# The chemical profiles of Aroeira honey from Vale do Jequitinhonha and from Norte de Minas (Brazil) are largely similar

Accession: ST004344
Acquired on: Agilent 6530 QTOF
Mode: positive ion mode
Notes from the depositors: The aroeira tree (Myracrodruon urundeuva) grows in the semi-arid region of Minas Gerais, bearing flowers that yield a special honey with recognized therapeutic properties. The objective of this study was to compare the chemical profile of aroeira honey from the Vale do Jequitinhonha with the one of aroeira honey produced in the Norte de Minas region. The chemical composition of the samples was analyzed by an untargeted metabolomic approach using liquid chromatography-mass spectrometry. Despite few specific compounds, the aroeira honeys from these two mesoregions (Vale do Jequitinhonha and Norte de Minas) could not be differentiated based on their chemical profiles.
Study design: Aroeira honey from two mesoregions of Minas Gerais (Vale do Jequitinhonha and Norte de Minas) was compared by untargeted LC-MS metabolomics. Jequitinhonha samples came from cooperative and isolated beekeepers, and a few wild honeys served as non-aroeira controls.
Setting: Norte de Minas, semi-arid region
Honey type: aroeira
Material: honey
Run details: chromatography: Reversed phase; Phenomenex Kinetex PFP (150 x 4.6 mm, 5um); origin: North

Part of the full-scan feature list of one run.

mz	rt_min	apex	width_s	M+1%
170.056	10.09	1.6e4	4	10
397.139	10.09	8.9e3	4	-
271.085	10.10	1.1e4	4	15
209.114	10.10	6.9e3	4	-
121.063	10.11	3.3e4	7	9
361.115	10.12	1.3e4	4	26
293.126	10.12	7.3e3	4	-
367.077	10.12	6.0e3	7	-
339.134	10.13	5.0e5	4	19
311.112	10.13	1.1e4	7	16
351.104	10.14	7.4e4	7	16
481.261	10.16	1.6e4	4	23
120.079	10.16	1.2e4	5	-
112.075	10.18	1.4e4	4	10
180.101	10.19	5.2e4	4	13
162.090	10.19	3.7e4	5	12
106.064	10.19	8.2e3	3	-
138.090	10.19	6.6e3	5	16
371.167	10.22	1.0e4	5	-
394.164	10.25	7.1e3	3	40
269.127	10.28	4.0e4	4	18
251.117	10.28	7.4e3	4	-
337.089	10.29	1.8e4	6	17
172.038	10.29	8.6e3	5	13
135.043	10.29	7.3e3	7	14
324.122	10.30	1.1e4	4	20
247.129	10.30	1.1e4	4	16
158.059	10.30	7.9e3	4	-
207.137	10.31	1.2e4	4	14
123.079	10.31	7.3e3	4	12
149.095	10.31	5.8e3	5	18
421.204	10.32	1.1e4	4	20
150.025	10.33	5.7e3	6	-
121.063	10.34	2.6e4	4	11
922.010	10.34	1.8e4	19	-
106.064	10.34	7.1e3	6	-
213.101	10.39	1.8e4	4	17
195.090	10.39	1.2e4	4	19
283.107	10.39	8.8e3	4	16
460.159	10.43	1.1e4	4	30
207.136	10.43	9.8e3	6	14
247.129	10.45	7.6e3	8	-
525.287	10.46	1.1e4	4	27
213.042	10.46	7.7e3	8	-
361.146	10.49	1.0e4	4	16
116.106	10.51	9.9e4	10	8
209.114	10.53	5.7e3	9	19
106.063	10.56	7.6e3	8	-
409.211	10.57	6.9e3	6	26
311.102	10.58	3.9e4	4	15
312.104	10.58	6.9e3	5	21
427.149	10.60	1.8e4	5	29
239.087	10.61	9.4e3	6	-
251.124	10.63	6.4e3	5	20
121.062	10.65	1.3e5	4	10
149.057	10.65	3.1e4	4	-
205.015	10.65	1.9e4	4	12
251.020	10.65	1.4e4	4	18
355.101	10.65	6.9e3	4	-
186.041	10.65	6.0e3	3	27
465.229	10.66	8.2e3	4	25
109.063	10.66	7.0e3	5	-
517.224	10.66	6.3e3	5	28
355.170	10.68	1.0e4	10	-
569.313	10.72	7.5e3	5	29
207.029	10.72	5.8e3	5	-
235.025	10.73	1.1e4	4	11
241.042	10.73	9.4e3	5	-
137.057	10.73	7.1e3	5	17
431.098	10.73	6.1e3	4	-
133.062	10.73	5.6e3	5	-
189.019	10.74	1.2e4	5	12
317.154	10.76	6.8e3	9	21
283.105	10.77	1.4e4	5	20
130.062	10.78	1.1e4	4	10
285.121	10.80	1.1e4	25	-
106.063	10.82	7.2e3	5	-
301.138	10.82	4.5e4	8	-
223.130	10.85	1.9e4	4	15
405.171	10.86	6.3e3	4	27
121.059	10.86	6.1e3	4	-
205.120	10.86	6.0e3	4	18
267.110	10.88	2.8e4	21	21
243.118	10.88	7.6e3	12	13
439.184	10.93	1.5e4	5	29
509.254	10.94	6.4e3	4	31
385.145	10.97	8.1e3	10	17
303.118	10.98	8.1e4	4	16
123.078	10.98	1.9e4	5	13
263.125	10.98	7.6e3	4	-
165.088	10.99	1.1e4	4	10
279.110	10.99	7.0e3	4	25
319.084	10.99	6.6e3	5	15
121.049	11.08	5.8e3	13	-
106.062	11.09	6.1e3	4	-
347.118	11.11	1.1e4	5	20
385.145	11.12	7.5e3	7	26
185.112	11.14	1.4e4	7	11
273.165	11.16	1.2e4	9	14
354.157	11.18	1.1e4	6	19
353.155	11.19	6.5e4	4	17
683.324	11.19	2.2e4	4	35
362.215	11.19	7.3e3	4	22
553.280	11.19	6.1e3	3	22
293.126	11.20	6.3e3	5	28
106.063	11.22	6.9e3	5	-
107.071	11.23	6.2e3	86	-
121.048	11.30	6.2e3	11	16
355.170	11.35	5.5e4	6	19
401.204	11.35	1.3e4	4	26
106.062	11.36	5.8e3	4	-
302.141	11.38	8.4e3	18	21
455.179	11.38	7.3e3	4	26
413.262	11.41	1.0e4	50	29
121.060	11.41	1.8e5	5	10
371.076	11.41	9.2e4	4	21
205.012	11.41	6.7e4	5	11
355.098	11.41	3.0e4	5	33
251.018	11.41	2.0e4	5	15
393.058	11.41	1.2e4	4	-
537.140	11.41	8.6e3	4	33
235.041	11.41	7.5e3	3	25
230.062	11.42	1.3e4	5	24
375.144	11.42	9.9e3	4	23
193.115	11.42	8.3e3	4	20
262.012	11.42	7.7e3	5	25
211.029	11.42	7.5e3	5	11
246.039	11.42	6.7e3	5	18
387.049	11.42	6.3e3	4	-
265.092	11.45	4.5e5	5	17
393.183	11.46	7.3e3	6	33
371.163	11.47	6.4e3	4	-
118.060	11.49	1.1e5	4	9
218.206	11.49	5.9e3	4	20
146.055	11.50	5.4e4	4	11
117.052	11.50	8.5e3	5	-
281.170	11.51	1.5e4	5	18
314.134	11.56	3.0e4	4	24
268.128	11.56	1.2e4	4	22
106.061	11.57	7.0e3	10	-
139.002	11.57	1.4e4	5	-
243.027	11.57	9.3e3	5	15
415.160	11.58	4.5e4	4	19
227.054	11.58	4.4e4	5	12
301.136	11.58	4.4e4	29	-
211.087	11.58	2.1e4	4	-
233.071	11.58	1.8e4	4	-
209.043	11.58	9.8e3	5	14
107.074	11.58	5.6e3	4	-
399.182	11.59	2.5e4	4	37
125.091	11.59	1.5e4	5	10
437.141	11.59	7.0e3	4	20
267.108	11.65	1.5e4	6	18
109.096	11.67	5.6e3	6	-
211.059	11.68	7.4e3	5	-
130.117	11.72	1.9e4	5	8
122.093	11.74	2.7e4	127	-
410.146	11.74	1.8e4	4	30
216.045	11.79	9.0e3	4	-
190.996	11.80	7.8e4	4	9
135.039	11.80	6.6e4	4	9
343.044	11.80	4.0e4	3	17
109.060	11.80	2.1e4	7	11
327.067	11.80	1.5e4	3	29
153.050	11.80	9.9e3	4	-
247.996	11.80	8.4e3	4	-
495.093	11.80	6.9e3	3	34
250.034	11.80	6.1e3	4	-
237.002	11.81	6.8e3	4	-
321.120	11.82	6.2e3	5	-
267.115	11.83	2.4e4	4	-
283.082	11.83	5.6e3	4	19
137.054	11.86	9.3e3	5	13
345.147	11.88	1.2e4	5	-
228.097	11.91	1.3e4	4	15
210.085	11.91	7.9e3	4	-
296.085	11.91	5.8e3	4	-
323.134	11.98	4.8e4	4	21
178.081	11.98	9.6e3	5	-
277.129	11.98	8.6e3	4	29
132.076	11.98	7.6e3	4	-
375.195	11.99	8.2e3	10	23
107.069	12.00	6.6e3	27	-
351.091	12.00	6.3e3	34	25
347.080	12.00	6.1e3	35	30
297.105	12.00	5.9e3	4	18
121.046	12.01	5.5e3	4	-
334.102	12.01	1.6e4	52	-
267.057	12.02	1.0e4	28	21
211.095	12.06	8.7e3	4	-
267.062	12.09	1.9e4	5	17
135.044	12.09	6.2e3	5	-
308.089	12.10	2.7e4	5	22
203.053	12.10	1.2e4	5	-
184.985	12.10	9.5e3	4	-
453.785	12.11	4.5e4	3	13
128.951	12.11	4.5e4	3	5
100.957	12.11	1.0e4	4	-
451.790	12.11	8.0e3	3	-
100.933	12.11	7.4e3	4	-
172.862	12.11	6.7e3	3	-
126.965	12.11	6.5e3	4	-
141.959	12.12	7.4e4	3	12
172.977	12.12	3.5e4	4	7
126.971	12.12	2.4e4	4	-
113.964	12.12	1.5e4	3	11
279.159	12.12	1.5e4	5	-
128.987	12.12	1.4e4	3	-
122.097	12.12	1.2e4	6	-
158.998	12.12	8.8e3	4	-
131.930	12.12	7.5e3	3	-
182.962	12.12	7.4e3	4	-
168.983	12.12	7.0e3	3	-
101.965	12.12	6.9e3	3	-
145.955	12.12	6.9e3	4	-
182.985	12.12	6.7e3	4	-
333.104	12.12	3.4e4	6	-
301.141	12.12	2.9e4	3	19
149.023	12.12	2.4e4	3	-
243.087	12.12	9.9e3	6	22
